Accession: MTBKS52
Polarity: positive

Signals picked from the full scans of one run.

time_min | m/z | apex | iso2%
16.54 | 513.428 | 1.3e1 | -
16.55 | 548.508 | 4.4e1 | -
16.55 | 658.633 | 4.0e1 | -
16.55 | 690.688 | 3.5e1 | -
16.55 | 680.689 | 2.7e1 | -
16.55 | 663.660 | 2.5e1 | -
16.55 | 494.477 | 2.0e1 | -
16.56 | 445.327 | 2.8e1 | -
16.56 | 217.108 | 2.6e1 | -
16.56 | 407.334 | 1.7e1 | -
16.56 | 639.203 | 1.5e1 | -
16.56 | 511.500 | 1.5e1 | -
16.56 | 502.437 | 1.4e1 | -
16.56 | 770.734 | 1.2e1 | -
16.57 | 630.596 | 5.4e1 | -
16.57 | 579.555 | 4.6e1 | -
16.57 | 605.587 | 3.8e1 | -
16.57 | 589.536 | 3.4e1 | -
16.57 | 651.674 | 2.4e1 | -
16.57 | 261.131 | 1.3e1 | -
16.57 | 182.969 | 1.3e1 | -
16.57 | 729.692 | 1.1e1 | -
16.57 | 627.563 | 3.0e1 | -
16.57 | 341.269 | 2.4e1 | -
16.57 | 170.096 | 1.9e1 | -
16.57 | 518.471 | 1.6e1 | -
16.58 | 616.570 | 5.0e1 | -
16.58 | 182.191 | 4.7e1 | -
16.58 | 357.256 | 3.7e1 | -
16.58 | 553.543 | 3.6e1 | -
16.58 | 371.278 | 2.6e1 | -
16.58 | 583.610 | 2.0e1 | -
16.58 | 339.344 | 1.8e1 | -
16.58 | 557.461 | 1.7e1 | -
16.58 | 102.092 | 1.6e1 | -
16.58 | 541.423 | 1.3e1 | -
16.58 | 105.956 | 1.3e1 | -
16.58 | 481.448 | 9.8e0 | -
16.59 | 538.537 | 4.3e1 | -
16.59 | 593.576 | 4.1e1 | -
16.59 | 563.523 | 3.7e1 | -
16.59 | 635.619 | 3.6e1 | -
16.59 | 645.616 | 2.4e1 | -
16.59 | 528.562 | 1.3e1 | -
16.60 | 487.374 | 2.8e1 | -
16.60 | 611.635 | 2.5e1 | -
16.60 | 533.470 | 1.8e1 | -
16.61 | 520.492 | 3.4e1 | -
16.61 | 547.505 | 2.4e1 | -
16.61 | 641.563 | 2.3e1 | -
16.61 | 504.444 | 1.9e1 | -
16.61 | 742.695 | 1.4e1 | -
16.61 | 577.418 | 1.3e1 | -
16.62 | 401.287 | 4.5e1 | -
16.62 | 658.619 | 4.4e1 | -
16.62 | 664.669 | 4.2e1 | -
16.62 | 445.316 | 3.8e1 | -
16.62 | 406.327 | 3.5e1 | -
16.62 | 663.644 | 3.0e1 | -
16.62 | 498.493 | 2.2e1 | -
16.62 | 143.960 | 2.0e1 | -
16.62 | 705.704 | 1.7e1 | -
16.62 | 515.410 | 9.1e0 | -
16.62 | 536.511 | 3.7e1 | -
16.62 | 644.601 | 3.5e1 | -
16.62 | 706.702 | 2.9e1 | -
16.62 | 443.331 | 2.8e1 | -
16.62 | 613.541 | 2.2e1 | -
16.62 | 612.651 | 2.2e1 | -
16.62 | 521.478 | 1.8e1 | -
16.62 | 531.390 | 1.7e1 | -
16.62 | 495.464 | 1.5e1 | -
16.63 | 610.621 | 5.3e1 | -
16.63 | 650.650 | 4.7e1 | -
16.63 | 551.523 | 4.2e1 | -
16.63 | 532.481 | 2.4e1 | -
16.63 | 700.685 | 1.9e1 | -
16.63 | 331.218 | 1.4e1 | -
16.63 | 795.554 | 1.2e1 | -
16.63 | 724.695 | 1.2e1 | -
16.63 | 421.346 | 8.1e0 | -
16.63 | 463.391 | 7.1e0 | -
16.64 | 634.631 | 4.6e1 | -
16.64 | 565.541 | 3.9e1 | -
16.64 | 509.488 | 2.8e1 | -
16.64 | 525.519 | 2.7e1 | -
16.64 | 670.614 | 2.6e1 | -
16.64 | 498.500 | 2.2e1 | -
16.64 | 139.985 | 1.7e1 | -
16.64 | 545.492 | 1.4e1 | -
16.65 | 652.665 | 4.2e1 | -
16.65 | 338.347 | 4.1e1 | -
16.65 | 512.519 | 3.0e1 | -
16.65 | 704.698 | 2.7e1 | -
16.65 | 625.529 | 2.4e1 | -
16.66 | 662.660 | 4.7e1 | -
16.66 | 579.566 | 3.9e1 | -
16.66 | 623.633 | 3.0e1 | -
16.66 | 542.564 | 2.1e1 | -
16.66 | 250.174 | 1.5e1 | -
16.66 | 555.590 | 1.4e1 | -
16.66 | 124.087 | 1.3e1 | -
16.67 | 436.348 | 5.1e1 | -
16.67 | 595.597 | 4.4e1 | -
16.67 | 526.522 | 3.2e1 | -
16.67 | 577.555 | 3.0e1 | -
16.67 | 691.517 | 2.5e1 | -
16.67 | 129.991 | 1.9e1 | -
16.68 | 648.645 | 5.0e1 | -
16.68 | 519.447 | 1.9e1 | -
16.68 | 527.537 | 1.4e1 | -
16.68 | 113.135 | 1.3e1 | -
16.68 | 570.451 | 1.3e1 | -
16.68 | 442.344 | 1.3e1 | -
16.68 | 112.088 | 1.2e1 | -
16.68 | 537.503 | 3.6e1 | -
16.68 | 674.653 | 3.2e1 | -
16.68 | 675.665 | 2.6e1 | -
16.68 | 273.168 | 2.3e1 | -
16.68 | 355.279 | 1.9e1 | -
16.68 | 504.463 | 1.8e1 | -
16.69 | 605.570 | 3.8e1 | -
16.69 | 784.587 | 3.6e1 | -
16.69 | 619.603 | 3.3e1 | -
16.69 | 484.380 | 2.1e1 | -
16.70 | 593.573 | 4.8e1 | -
16.71 | 585.507 | 2.7e1 | -
16.71 | 547.498 | 2.6e1 | -
16.71 | 508.483 | 2.6e1 | -
16.71 | 629.590 | 2.6e1 | -
16.71 | 509.482 | 2.0e1 | -
16.71 | 687.646 | 1.5e1 | -
16.71 | 681.707 | 1.3e1 | -
16.71 | 481.439 | 1.1e1 | -
16.72 | 624.645 | 5.1e1 | -
16.72 | 522.492 | 3.8e1 | -
16.72 | 609.607 | 3.8e1 | -
16.72 | 105.955 | 1.8e1 | -
16.72 | 619.452 | 1.7e1 | -
16.72 | 507.465 | 1.3e1 | -
16.72 | 440.351 | 1.3e1 | -
16.73 | 670.622 | 2.6e1 | -
16.73 | 532.474 | 2.2e1 | -
16.73 | 655.590 | 1.7e1 | -
16.73 | 147.935 | 9.1e0 | -
16.73 | 633.623 | 3.4e1 | -
16.73 | 688.677 | 3.2e1 | -
16.73 | 647.614 | 2.6e1 | -
16.73 | 561.509 | 2.6e1 | -
16.73 | 744.723 | 1.4e1 | -
16.73 | 492.458 | 1.3e1 | -
16.74 | 662.651 | 4.7e1 | -
16.74 | 603.548 | 4.2e1 | -
16.74 | 548.511 | 3.6e1 | -
16.74 | 575.526 | 3.3e1 | -
16.75 | 624.628 | 5.1e1 | -
16.75 | 574.528 | 4.5e1 | -
16.75 | 581.567 | 4.4e1 | -
16.75 | 537.519 | 3.8e1 | -
16.75 | 674.663 | 3.7e1 | -
16.75 | 619.588 | 3.6e1 | -
16.75 | 531.444 | 2.4e1 | -
16.75 | 657.596 | 1.8e1 | -
16.75 | 653.569 | 1.6e1 | -
16.76 | 560.509 | 3.9e1 | -
16.76 | 385.298 | 3.7e1 | -
16.76 | 498.510 | 2.2e1 | -
16.76 | 514.522 | 1.3e1 | -
16.77 | 646.634 | 4.4e1 | -
16.77 | 607.600 | 3.7e1 | -
16.77 | 631.586 | 3.2e1 | -
16.77 | 489.363 | 2.9e1 | -
16.77 | 545.477 | 2.2e1 | -
16.77 | 713.660 | 2.0e1 | -
16.78 | 338.342 | 5.2e1 | -
16.78 | 520.478 | 2.7e1 | -
16.78 | 626.651 | 2.6e1 | -
16.78 | 684.632 | 1.9e1 | -
16.78 | 693.708 | 1.8e1 | -
16.78 | 124.089 | 1.2e1 | -
16.78 | 699.679 | 9.6e0 | -
16.79 | 616.580 | 4.2e1 | -
16.79 | 534.503 | 3.9e1 | -
16.79 | 591.564 | 4.8e1 | -
16.79 | 621.610 | 4.0e1 | -
16.79 | 718.727 | 3.4e1 | -
16.79 | 623.628 | 3.3e1 | -
16.79 | 586.518 | 3.1e1 | -
16.79 | 587.528 | 3.0e1 | -
16.79 | 645.594 | 2.7e1 | -
16.79 | 341.264 | 2.4e1 | -
16.79 | 533.372 | 1.5e1 | -
16.79 | 331.202 | 1.3e1 | -
16.80 | 526.528 | 4.3e1 | -
16.80 | 338.346 | 4.0e1 | -
16.80 | 635.609 | 3.7e1 | -
16.80 | 547.486 | 2.7e1 | -
16.80 | 355.289 | 1.9e1 | -
16.80 | 556.453 | 1.9e1 | -
16.80 | 273.163 | 1.8e1 | -
16.80 | 105.958 | 1.4e1 | -
16.81 | 554.563 | 5.1e1 | -
16.81 | 588.544 | 4.6e1 | -
16.81 | 567.568 | 3.6e1 | -
16.81 | 217.105 | 2.7e1 | -
16.81 | 763.533 | 2.3e1 | -
16.81 | 506.482 | 2.1e1 | -
16.81 | 732.714 | 1.5e1 | -
16.81 | 141.962 | 1.5e1 | -
16.82 | 660.637 | 5.2e1 | -
16.82 | 602.566 | 4.9e1 | -
16.82 | 562.532 | 4.9e1 | -
16.82 | 678.683 | 3.6e1 | -
16.82 | 560.520 | 2.8e1 | -
16.82 | 528.426 | 2.3e1 | -
16.82 | 571.510 | 2.0e1 | -
16.82 | 701.680 | 1.4e1 | -
16.82 | 112.086 | 1.0e1 | -
16.83 | 619.582 | 3.4e1 | -
16.83 | 429.316 | 3.1e1 | -
16.83 | 627.563 | 2.7e1 | -
16.83 | 726.655 | 2.5e1 | -
16.84 | 565.541 | 4.4e1 | -
16.84 | 658.624 | 4.3e1 | -
16.84 | 656.613 | 3.5e1 | -
16.84 | 665.665 | 2.8e1 | -
16.84 | 714.676 | 2.5e1 | -
16.84 | 665.452 | 1.6e1 | -
16.84 | 551.534 | 4.1e1 | -
16.84 | 631.578 | 4.0e1 | -
16.84 | 690.678 | 3.4e1 | -
16.84 | 541.137 | 2.9e1 | -
16.84 | 547.498 | 2.7e1 | -
16.84 | 641.564 | 2.5e1 | -
16.84 | 440.410 | 1.7e1 | -
16.85 | 538.164 | 4.8e1 | -
16.85 | 554.557 | 4.5e1 | -
16.85 | 686.653 | 3.5e1 | -
16.85 | 542.118 | 1.9e1 | -
16.85 | 250.178 | 1.6e1 | -
16.85 | 605.413 | 1.5e1 | -
16.85 | 339.346 | 1.1e1 | -
16.86 | 644.613 | 4.7e1 | -
16.86 | 609.621 | 3.9e1 | -
16.86 | 702.664 | 3.7e1 | -
16.86 | 414.276 | 3.6e1 | -
16.86 | 561.494 | 3.5e1 | -
16.86 | 716.691 | 2.6e1 | -
16.86 | 550.185 | 2.5e1 | -
16.86 | 751.518 | 2.3e1 | -
16.86 | 569.578 | 2.2e1 | -
16.86 | 559.482 | 2.1e1 | -
16.86 | 657.618 | 2.0e1 | -
16.86 | 541.447 | 1.4e1 | -
16.87 | 649.634 | 3.2e1 | -
16.87 | 663.467 | 3.0e1 | -
16.87 | 682.622 | 2.6e1 | -
16.87 | 512.531 | 2.6e1 | -
16.87 | 149.022 | 2.3e1 | -
16.87 | 722.628 | 1.1e1 | -
16.87 | 715.202 | 8.1e0 | -
16.88 | 630.590 | 4.7e1 | -
16.88 | 393.305 | 4.2e1 | -
16.88 | 327.240 | 2.2e1 | -
16.88 | 570.464 | 2.0e1 | -
16.88 | 129.990 | 1.6e1 | -
16.88 | 136.021 | 1.6e1 | -
16.89 | 526.531 | 5.0e1 | -
16.89 | 586.541 | 3.4e1 | -
16.89 | 553.541 | 3.3e1 | -
16.89 | 689.624 | 3.2e1 | -
16.89 | 679.684 | 2.2e1 | -
16.89 | 102.087 | 1.6e1 | -
16.90 | 602.555 | 4.6e1 | -
16.90 | 588.541 | 3.7e1 | -
16.90 | 575.519 | 3.1e1 | -
16.90 | 571.473 | 2.1e1 | -
16.90 | 355.283 | 1.9e1 | -
16.90 | 501.387 | 1.5e1 | -
16.90 | 357.263 | 5.0e1 | -
16.90 | 621.612 | 3.7e1 | -
16.90 | 678.689 | 3.7e1 | -
16.90 | 537.509 | 3.3e1 | -
16.90 | 700.673 | 2.8e1 | -
16.90 | 520.486 | 2.7e1 | -
16.90 | 498.502 | 2.3e1 | -
16.91 | 338.342 | 4.7e1 | -
16.91 | 577.542 | 4.5e1 | -
16.91 | 647.623 | 3.9e1 | -
16.91 | 718.700 | 1.8e1 | -
16.91 | 112.019 | 9.1e0 | -
16.92 | 706.707 | 2.8e1 | -
16.92 | 584.617 | 1.9e1 | -
16.92 | 173.075 | 8.8e0 | -
16.93 | 579.550 | 4.9e1 | -
16.93 | 591.550 | 4.2e1 | -
16.93 | 672.632 | 4.1e1 | -
16.93 | 595.590 | 3.7e1 | -
16.93 | 696.651 | 2.5e1 | -
16.93 | 527.417 | 1.9e1 | -
16.93 | 480.443 | 1.9e1 | -
16.93 | 454.367 | 1.2e1 | -
16.94 | 619.603 | 4.5e1 | -
16.94 | 589.543 | 3.9e1 | -
16.94 | 573.496 | 3.1e1 | -
16.94 | 613.548 | 3.1e1 | -
16.94 | 665.680 | 2.6e1 | -
16.94 | 577.396 | 2.0e1 | -
16.94 | 545.484 | 1.8e1 | -
16.95 | 662.661 | 4.9e1 | -
16.95 | 550.528 | 4.8e1 | -
16.95 | 660.627 | 4.4e1 | -
16.95 | 623.624 | 4.0e1 | -
16.95 | 763.514 | 1.6e1 | -
16.95 | 683.622 | 1.5e1 | -
16.95 | 438.383 | 1.4e1 | -
16.95 | 534.494 | 3.9e1 | -
16.95 | 512.512 | 3.3e1 | -
16.95 | 341.269 | 2.5e1 | -
16.95 | 655.595 | 2.1e1 | -
16.95 | 485.368 | 2.0e1 | -
16.95 | 701.569 | 1.3e1 | -
16.96 | 616.583 | 4.2e1 | -
16.96 | 633.606 | 3.8e1 | -
16.96 | 658.627 | 3.3e1 | -
16.96 | 551.521 | 3.2e1 | -
16.96 | 535.497 | 3.1e1 | -
16.96 | 493.446 | 1.7e1 | -
16.97 | 601.544 | 4.1e1 | -
16.97 | 692.712 | 3.0e1 | -
16.97 | 659.628 | 2.3e1 | -
16.97 | 639.658 | 2.1e1 | -
16.97 | 467.430 | 1.5e1 | -
16.97 | 760.760 | 1.0e1 | -
16.97 | 124.090 | 1.0e1 | -
16.98 | 663.652 | 4.0e1 | -
16.98 | 508.482 | 3.3e1 | -
16.98 | 765.505 | 2.3e1 | -
16.98 | 457.344 | 1.5e1 | -
16.99 | 572.508 | 2.8e1 | -
16.99 | 708.491 | 2.0e1 | -
16.99 | 507.457 | 1.9e1 | -
17.00 | 505.429 | 2.2e1 | -
17.00 | 471.348 | 1.6e1 | -
17.00 | 492.445 | 1.5e1 | -
17.01 | 520.493 | 2.7e1 | -
17.01 | 652.673 | 4.7e1 | -
17.01 | 688.661 | 4.3e1 | -
17.01 | 570.466 | 3.3e1 | -
17.01 | 392.299 | 2.9e1 | -
17.01 | 341.362 | 2.9e1 | -
17.01 | 193.164 | 2.8e1 | -
17.01 | 211.165 | 2.4e1 | -
17.01 | 732.730 | 2.0e1 | -
17.01 | 509.496 | 1.8e1 | -
17.02 | 705.539 | 2.4e1 | -
17.02 | 577.402 | 2.1e1 | -
17.02 | 661.514 | 1.7e1 | -
17.02 | 533.366 | 1.4e1 | -
17.03 | 621.601 | 4.9e1 | -
17.03 | 589.533 | 4.2e1 | -
17.03 | 619.455 | 3.0e1 | -
17.03 | 643.595 | 3.0e1 | -
17.03 | 627.556 | 2.8e1 | -
17.03 | 691.694 | 2.7e1 | -
17.03 | 555.575 | 2.5e1 | -
17.03 | 541.548 | 2.3e1 | -
17.03 | 438.392 | 1.8e1 | -
17.04 | 540.538 | 4.8e1 | -
17.04 | 534.500 | 4.7e1 | -
17.04 | 401.291 | 4.6e1 | -
17.04 | 575.530 | 3.3e1 | -
17.04 | 557.571 | 1.4e1 | -
17.04 | 379.311 | 9.1e0 | -
17.05 | 619.590 | 5.0e1 | -
17.05 | 702.678 | 3.1e1 | -
17.05 | 558.495 | 2.7e1 | -
17.05 | 371.293 | 2.4e1 | -
17.05 | 265.961 | 1.6e1 | -
17.06 | 605.568 | 5.1e1 | -
17.06 | 524.521 | 5.0e1 | -
17.06 | 579.569 | 4.7e1 | -
17.06 | 619.601 | 4.6e1 | -
17.06 | 635.615 | 4.4e1 | -
17.06 | 656.612 | 4.3e1 | -
17.06 | 545.470 | 2.8e1 | -
17.06 | 746.741 | 2.2e1 | -
17.06 | 685.620 | 1.9e1 | -
17.06 | 489.415 | 1.3e1 | -
17.06 | 554.562 | 5.3e1 | -
17.06 | 644.612 | 5.1e1 | -
17.06 | 617.575 | 4.8e1 | -
17.06 | 510.495 | 4.7e1 | -
17.06 | 546.501 | 4.5e1 | -
17.06 | 628.581 | 4.5e1 | -
17.06 | 599.536 | 4.0e1 | -
17.06 | 539.530 | 3.8e1 | -
17.06 | 542.570 | 2.8e1 | -
17.06 | 689.656 | 2.7e1 | -
17.06 | 105.956 | 1.1e1 | -
